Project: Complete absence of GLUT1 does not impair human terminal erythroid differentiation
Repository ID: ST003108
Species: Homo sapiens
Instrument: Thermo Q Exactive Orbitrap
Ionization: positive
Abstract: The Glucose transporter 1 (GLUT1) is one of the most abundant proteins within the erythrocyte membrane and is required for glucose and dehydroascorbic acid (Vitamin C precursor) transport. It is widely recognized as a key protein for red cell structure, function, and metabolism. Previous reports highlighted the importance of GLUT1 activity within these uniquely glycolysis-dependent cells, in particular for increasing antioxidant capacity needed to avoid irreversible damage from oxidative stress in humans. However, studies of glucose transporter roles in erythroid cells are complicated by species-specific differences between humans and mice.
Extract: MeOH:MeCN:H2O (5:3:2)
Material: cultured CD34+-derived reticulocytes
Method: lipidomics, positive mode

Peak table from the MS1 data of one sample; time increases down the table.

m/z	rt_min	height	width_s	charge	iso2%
441.1891	3.51	3.5e4	29	-	-
439.1880	3.51	2.7e4	30	-	-
675.5440	3.51	2.7e4	14	-	-
293.2108	3.51	2.1e4	12	-	-
546.9557	3.51	2.1e4	7	-	-
415.1519	3.54	1.2e5	97	1	-
660.6142	3.54	8.8e4	14	1	-
397.1412	3.54	8.5e4	97	-	-
423.2140	3.54	8.4e4	51	-	-
490.2283	3.54	4.2e4	94	-	-
363.1566	3.54	4.0e4	71	-	-
701.5589	3.54	2.8e4	14	-	-
283.1753	3.54	2.4e4	9	-	-
353.3416	3.54	2.4e4	18	-	-
239.2007	3.54	2.1e4	10	-	-
674.6296	3.56	5.3e4	21	-	-
224.0261	3.60	2.7e4	20	-	-
211.1693	3.60	2.4e4	5	-	-
507.2855	3.60	2.2e4	12	-	-
186.9953	3.62	2.7e4	13	-	-
457.1987	3.65	5.6e4	91	-	-
732.5530	3.65	2.9e4	12	-	-
309.2271	3.65	2.5e4	21	-	-
191.1431	3.65	2.1e4	12	-	-
769.6735	3.67	6.4e4	18	1	-
767.5413	3.67	2.6e4	10	-	-
327.2719	3.67	2.5e4	12	-	-
236.0427	3.67	2.4e4	5	-	-
199.1807	3.67	2.3e4	16	-	-
372.3198	3.71	3.4e4	93	-	-
410.3259	3.71	2.9e4	70	-	-
1196.8254	3.71	2.7e4	8	-	-
311.2218	3.71	2.3e4	10	-	-
492.4048	3.73	1.1e5	81	-	-
559.4934	3.73	5.4e4	60	-	-
769.5562	3.73	3.1e4	13	-	-
215.1643	3.73	2.9e4	89	-	-
161.1325	3.73	2.9e4	70	-	-
280.1623	3.75	1.0e5	104	-	-
195.1380	3.75	6.4e4	104	-	-
167.1067	3.75	6.4e4	106	-	-
141.0910	3.75	6.1e4	87	-	-
366.3731	3.75	4.9e4	100	-	-
186.9936	3.75	3.9e4	43	-	-
205.1224	3.75	3.2e4	69	-	-
213.1850	3.75	2.8e4	42	-	-
237.2213	3.75	2.8e4	10	-	-
309.1696	3.75	2.7e4	73	-	-
746.6050	3.75	2.6e4	5	-	-
213.1595	3.75	2.4e4	7	-	-
225.1961	3.78	8.7e4	118	-	-
253.1799	3.78	4.6e4	89	-	-
538.3169	3.78	3.9e4	86	-	-
530.9817	3.78	3.9e4	78	-	-
249.1849	3.78	3.8e4	95	-	-
186.1125	3.78	3.7e4	97	-	-
226.1801	3.78	3.4e4	91	-	-
327.1802	3.78	3.1e4	39	-	-
339.2895	3.78	3.0e4	74	-	-
183.0782	3.80	7.0e4	104	-	-
448.9785	3.80	5.2e4	82	-	-
244.1544	3.80	2.6e4	8	-	-
399.2490	3.80	2.4e4	30	-	-
136.1121	3.82	5.6e4	91	-	-
192.0736	3.82	5.0e4	102	-	-
366.9756	3.82	3.1e4	60	-	-
243.1591	3.82	2.9e4	76	-	-
424.3633	3.82	2.8e4	65	-	-
178.1227	3.82	2.4e4	35	-	-
236.1645	3.82	2.4e4	9	-	-
430.2435	3.84	2.9e4	72	-	-
353.3413	3.84	2.6e4	33	-	-
425.3628	3.84	2.5e4	7	-	-
198.1126	3.84	2.3e4	9	-	-
268.9984	3.86	1.4e5	76	-	-
437.2378	3.86	6.7e4	80	-	-
199.1693	3.86	4.3e4	94	-	-
464.9525	3.86	3.6e4	78	-	-
218.9433	3.86	3.2e4	48	-	-
493.4081	3.86	3.1e4	67	-	-
159.0417	3.86	2.3e4	31	-	-
184.1890	3.89	1.8e5	87	-	-
284.9724	3.89	1.4e5	80	-	-
139.0754	3.89	7.3e4	105	-	-
300.9463	3.89	5.5e4	84	-	-
202.9693	3.89	5.4e4	69	-	-
139.1118	3.89	4.7e4	89	-	-
170.1651	3.89	4.4e4	103	-	-
199.0965	3.89	4.2e4	84	-	-
136.9402	3.89	4.0e4	48	-	-
362.2171	3.89	3.8e4	85	-	-
251.0469	3.89	3.6e4	94	-	-
281.2475	3.89	3.4e4	91	-	-
167.0704	3.89	3.2e4	77	-	-
253.2162	3.89	3.1e4	91	-	-
546.9553	3.89	2.9e4	30	-	-
254.1750	3.89	2.8e4	17	-	-
182.1177	3.89	2.6e4	20	-	-
293.2110	3.89	2.5e4	24	-	-
260.1487	3.89	2.5e4	39	-	-
321.2058	3.89	2.5e4	17	-	-
191.1430	3.89	2.2e4	18	-	-
290.1598	3.91	9.9e4	85	-	-
339.3452	3.91	8.6e4	94	-	-
193.1224	3.91	6.7e4	94	-	-
131.1625	3.91	5.7e4	94	-	-
215.1279	3.91	5.4e4	87	-	-
221.1173	3.91	4.7e4	97	-	-
186.9950	3.91	4.5e4	57	-	-
175.1118	3.91	4.3e4	94	-	-
420.3189	3.91	4.3e4	94	-	-
433.0047	3.91	3.9e4	80	-	-
219.1382	3.91	3.6e4	86	-	-
151.1118	3.91	3.4e4	87	-	-
219.1744	3.91	3.1e4	76	-	-
241.1070	3.91	2.8e4	9	-	-
454.2353	3.91	2.7e4	33	-	-
172.0968	3.91	2.7e4	60	-	-
252.1312	3.91	2.6e4	10	-	-
263.1640	3.91	2.6e4	21	-	-
277.1799	3.91	2.6e4	50	-	-
211.1692	3.91	2.4e4	27	-	-
440.3591	3.91	2.3e4	14	-	-
461.2896	3.93	1.6e5	86	1	-
420.2461	3.93	1.1e5	81	-	-
527.3196	3.93	1.1e5	78	-	-
192.1099	3.93	1.0e5	85	-	-
285.1696	3.93	3.7e4	77	-	-
323.1852	3.93	3.3e4	76	-	-
394.1954	3.93	2.6e4	29	-	-
441.1885	3.93	2.2e4	5	-	-
448.2691	3.95	1.9e5	78	-	-
412.1882	3.95	9.1e4	56	-	-
478.2807	3.95	9.1e4	82	-	-
642.3423	3.95	8.6e4	81	1	-
325.2010	3.95	4.8e4	77	-	-
136.0838	3.95	4.7e4	80	-	-
413.2319	3.95	4.3e4	87	-	-
239.1642	3.95	3.8e4	97	-	-
401.2318	3.95	3.7e4	74	-	-
261.1486	3.95	3.3e4	91	-	-
734.3895	3.95	3.0e4	69	-	-
498.2489	3.95	2.6e4	14	-	-
383.2216	3.95	2.5e4	26	-	-
283.1750	3.95	2.2e4	14	-	-
175.1481	3.95	2.2e4	16	-	-
299.1642	3.97	9.4e4	80	-	-
135.0837	3.97	6.1e4	90	-	-
433.3311	3.97	4.4e4	100	-	-
277.1434	3.97	3.6e4	93	-	-
179.1431	3.97	3.4e4	80	-	-
404.2279	3.97	2.7e4	37	-	-
401.1956	3.97	2.6e4	5	-	-
239.2005	3.97	2.6e4	16	-	-
225.1850	3.97	2.5e4	47	-	-
762.4571	3.97	2.5e4	17	-	-
153.1023	3.97	2.3e4	8	-	-
198.1853	3.99	4.4e4	89	-	-
227.0832	3.99	3.5e4	76	-	-
211.0965	3.99	3.0e4	60	-	-
267.1955	3.99	2.9e4	61	-	-
574.3164	4.04	8.7e4	81	-	-
252.1676	4.04	6.4e4	84	-	-
278.1598	4.04	3.3e4	77	-	-
209.1082	4.04	2.2e4	14	-	-
396.2285	4.06	1.5e5	84	-	-
169.0860	4.06	1.4e5	90	-	-
341.1748	4.06	9.6e4	78	-	-
450.2486	4.06	4.3e4	76	-	-
341.1960	4.06	4.3e4	93	-	-
225.1125	4.06	3.7e4	74	-	-
661.3574	4.06	3.5e4	80	-	-
149.0961	4.06	3.1e4	70	-	-
313.1643	4.06	3.1e4	80	-	-
364.1966	4.06	2.8e4	20	-	-
252.1595	4.06	2.3e4	16	-	-
479.2846	4.06	2.2e4	13	-	-
285.2981	4.08	1.4e5	72	-	-
171.1016	4.08	6.7e4	112	-	-
318.1911	4.08	5.7e4	90	-	-
205.0037	4.08	5.0e4	77	-	-
220.1696	4.08	4.3e4	94	-	-
237.1485	4.08	4.3e4	94	-	-
197.1538	4.08	3.7e4	91	-	-
390.2122	4.08	3.4e4	76	-	-
295.1540	4.08	3.2e4	82	-	-
459.2854	4.08	2.9e4	63	-	-
241.2219	4.08	2.8e4	29	-	-
180.1383	4.08	2.6e4	33	-	-
240.1230	4.08	2.5e4	31	-	-
216.1231	4.08	2.5e4	23	-	-
629.1948	4.08	2.4e4	18	-	-
193.1588	4.08	2.2e4	39	-	-
434.2383	4.08	2.2e4	9	-	-
526.2811	4.10	4.2e4	84	-	-
413.1922	4.10	2.9e4	20	-	-
283.1903	4.10	2.4e4	30	-	-
439.1881	4.10	2.1e4	8	-	-
239.2248	4.12	8.9e4	63	-	-
493.2585	4.12	4.0e4	77	-	-
157.0860	4.12	3.9e4	87	-	-
432.2458	4.12	3.9e4	81	-	-
248.0348	4.12	3.6e4	72	-	-
276.1443	4.12	3.5e4	76	-	-
233.1537	4.12	2.9e4	77	-	-
151.0966	4.12	2.7e4	69	-	-
250.1438	4.12	2.6e4	44	-	-
420.3321	4.12	2.4e4	8	-	-
286.1650	4.12	2.4e4	9	-	-
506.0824	4.12	2.2e4	12	-	-
155.1067	4.15	6.1e4	99	-	-
449.2729	4.15	5.3e4	78	-	-
284.1857	4.15	4.7e4	84	-	-
414.1852	4.15	3.2e4	44	-	-
281.1382	4.15	2.8e4	69	-	-
357.1909	4.15	2.7e4	37	-	-
320.1704	4.15	2.4e4	18	-	-
311.2216	4.15	2.2e4	10	-	-
288.1805	4.15	2.2e4	13	-	-
271.1903	4.17	2.9e4	78	-	-
679.3668	4.17	2.5e4	12	-	-
308.1856	4.17	2.5e4	27	-	-
546.3999	4.17	2.4e4	26	-	-
237.2212	4.17	2.3e4	13	-	-
231.1228	4.17	2.1e4	12	-	-
283.1540	4.19	5.1e4	86	-	-
720.4100	4.21	4.9e4	78	1	-
195.1018	4.21	4.3e4	93	-	-
528.3219	4.21	2.7e4	18	-	-
273.1331	4.21	2.7e4	27	-	-
484.3843	4.21	2.3e4	12	-	-
173.0961	4.23	9.1e4	81	-	-
153.0910	4.23	7.6e4	98	-	-
357.2788	4.23	6.3e4	82	-	-
198.1489	4.23	6.0e4	90	-	-
490.3165	4.23	5.2e4	82	-	-
223.1329	4.23	4.9e4	93	-	-
255.1591	4.23	4.5e4	97	-	-
149.0598	4.23	4.3e4	99	-	-
223.0966	4.23	3.9e4	91	-	-
304.1754	4.23	3.8e4	87	-	-
505.1985	4.23	3.5e4	89	-	-
307.1903	4.23	3.3e4	78	-	-
422.2537	4.23	3.2e4	42	-	-
546.9554	4.23	3.2e4	13	-	-
151.0754	4.23	3.0e4	76	-	-
163.1481	4.23	2.9e4	85	-	-
175.9853	4.23	2.9e4	9	-	-
254.1750	4.23	2.6e4	42	-	-
213.1849	4.23	2.6e4	13	-	-
241.1071	4.23	2.5e4	14	-	-
355.2844	4.23	2.5e4	12	-	-
431.2428	4.25	1.7e5	81	-	-
274.2740	4.25	6.3e4	94	-	-
201.1122	4.25	4.6e4	86	-	-
376.2316	4.25	4.5e4	81	-	-
242.1386	4.25	3.3e4	77	-	-
189.0910	4.25	3.2e4	68	-	-
391.3051	4.25	3.0e4	48	-	-
332.1702	4.25	2.9e4	68	-	-
194.1540	4.25	2.7e4	39	-	-
231.1591	4.25	2.7e4	59	-	-
210.1488	4.25	2.7e4	47	-	-
441.1885	4.25	2.4e4	10	-	-
383.2214	4.25	2.4e4	12	-	-
229.1435	4.28	6.0e4	91	-	-
229.1071	4.30	2.7e4	52	-	-
219.0075	4.30	2.6e4	13	-	-
274.1648	4.34	4.4e4	94	-	-
271.1539	4.34	3.5e4	82	-	-
379.1305	4.34	3.4e4	91	-	-
237.0407	4.34	3.1e4	86	-	-
285.2424	4.34	3.1e4	91	-	-
439.1880	4.34	3.0e4	27	-	-
316.2121	4.34	3.0e4	59	-	-
252.1312	4.34	3.0e4	26	-	-
155.0702	4.34	2.9e4	68	-	-
499.2458	4.34	2.8e4	60	-	-
132.1433	4.34	2.6e4	52	-	-
416.1553	4.34	2.6e4	20	-	-
259.1541	4.34	2.4e4	13	-	-
184.1697	4.36	9.5e4	89	-	-
209.2012	4.36	8.8e4	156	-	-
334.1860	4.36	8.1e4	85	-	-
179.1067	4.36	7.0e4	90	-	-
267.1591	4.36	6.7e4	84	-	-
415.2110	4.36	4.3e4	84	-	-
269.1384	4.36	4.0e4	90	-	-
306.1547	4.36	3.4e4	70	-	-
257.1387	4.36	3.3e4	76	-	-
245.0562	4.36	2.9e4	55	-	-
471.2138	4.36	2.9e4	18	-	-
464.3733	4.36	2.8e4	74	-	-
182.1176	4.36	2.7e4	9	-	-
300.1806	4.36	2.4e4	7	-	-
425.3630	4.36	2.3e4	14	-	-
183.1017	4.39	1.0e5	91	-	-
227.1278	4.39	7.1e4	112	-	-
248.0505	4.39	5.0e4	76	-	-
185.0809	4.39	3.4e4	80	-	-
183.1381	4.39	3.4e4	90	-	-
249.1486	4.39	3.1e4	5	-	-
346.1859	4.39	2.8e4	57	-	-
272.1493	4.39	2.6e4	64	-	-
575.3198	4.41	3.9e4	77	-	-
153.1023	4.41	2.7e4	26	-	-
294.2065	4.41	2.6e4	9	-	-
211.1692	4.41	2.5e4	30	-	-
259.1904	4.41	2.4e4	17	-	-
218.0099	4.43	4.4e4	98	-	-
197.1285	4.43	2.6e4	13	-	-
762.4575	4.43	2.5e4	9	-	-
512.4151	4.43	2.4e4	20	-	-
265.1434	4.45	7.4e4	99	-	-
165.0911	4.45	5.2e4	87	-	-
336.2016	4.45	4.9e4	82	-	-
182.1904	4.45	3.9e4	101	-	-
142.1420	4.45	3.7e4	85	-	-
227.1641	4.45	3.2e4	94	-	-
221.1537	4.45	3.0e4	82	-	-
257.2110	4.45	2.8e4	82	-	-
467.2432	4.45	2.8e4	57	-	-
570.4563	4.45	2.7e4	60	-	-
239.2006	4.45	2.7e4	36	-	-
153.0546	4.45	2.6e4	22	-	-
254.1387	4.45	2.5e4	46	-	-
502.3737	4.45	2.5e4	31	-	-
252.1594	4.45	2.5e4	9	-	-
159.0417	4.45	2.3e4	30	-	-
191.1430	4.45	2.3e4	14	-	-
226.0226	4.45	2.1e4	9	-	-
467.2622	4.47	2.0e5	85	-	-
138.0914	4.47	1.8e5	103	-	-
228.0197	4.47	1.2e5	77	-	-
161.0960	4.47	8.7e4	89	-	-
660.3528	4.47	8.4e4	78	-	-
163.0753	4.47	6.8e4	109	-	-
239.1277	4.47	5.6e4	93	-	-
177.1274	4.47	4.8e4	87	-	-
181.0860	4.47	4.3e4	80	-	-
262.1499	4.47	4.2e4	48	-	-
235.1693	4.47	4.0e4	102	-	-
295.1905	4.47	3.5e4	87	-	-
171.0652	4.47	3.5e4	80	-	-
301.1648	4.47	3.1e4	77	-	-
226.1438	4.47	2.8e4	59	-	-
225.1850	4.47	2.8e4	21	-	-
358.2202	4.47	2.8e4	55	-	-
299.1852	4.47	2.7e4	69	-	-
230.1393	4.49	3.2e4	80	-	-
288.2533	4.49	3.2e4	89	-	-
173.1173	4.49	2.8e4	60	-	-
504.0848	4.49	2.5e4	21	-	-
283.1173	4.49	2.2e4	29	-	-
315.1804	4.52	3.1e4	73	-	-
170.1540	4.54	1.2e5	89	-	-
285.2059	4.54	2.6e4	21	-	-
270.1700	4.54	2.6e4	10	-	-
213.1596	4.54	2.4e4	20	-	-
282.1700	4.54	2.3e4	14	-	-
342.1783	4.54	2.3e4	8	-	-
294.1783	4.54	2.2e4	10	-	-
271.0506	4.56	1.8e5	65	-	-
212.0373	4.56	1.1e5	61	-	-
231.0683	4.56	5.4e4	64	-	-
196.1333	4.56	4.8e4	89	-	-
230.0239	4.56	4.4e4	73	-	-
253.1435	4.56	4.3e4	98	-	-
297.1697	4.56	4.0e4	81	-	-
295.2268	4.56	3.6e4	93	-	-
420.2638	4.56	3.5e4	87	-	-
235.1328	4.56	3.3e4	77	-	-
277.1798	4.56	3.0e4	12	-	-
321.2058	4.56	2.8e4	25	-	-
263.2370	4.56	2.7e4	65	-	-
198.1126	4.56	2.5e4	10	-	-
320.1703	4.56	2.5e4	13	-	-
499.2459	4.56	2.3e4	8	-	-
181.1223	4.58	6.6e4	106	-	-
209.1132	4.58	4.4e4	86	-	-
241.1434	4.58	4.3e4	98	-	-
468.2648	4.58	3.5e4	77	-	-
374.2172	4.58	3.3e4	72	-	-
387.1804	4.58	3.2e4	77	-	-
255.1227	4.58	3.1e4	86	-	-
309.2060	4.58	3.0e4	67	-	-
216.1231	4.58	2.8e4	30	-	-
139.0390	4.58	2.7e4	35	-	-
314.1467	4.58	2.6e4	68	-	-
506.0819	4.58	2.5e4	14	-	-
629.1947	4.58	2.5e4	7	-	-
286.1649	4.60	2.3e4	14	-	-
259.1540	4.60	2.3e4	10	-	-
156.1384	4.62	4.0e4	95	-	-
188.1281	4.62	2.0e4	10	-	-
419.2261	4.65	8.1e4	84	-	-
208.1180	4.65	7.0e4	80	-	-
269.1747	4.65	4.4e4	95	-	-
267.1716	4.65	3.8e4	91	-	-
187.0965	4.65	3.3e4	82	-	-
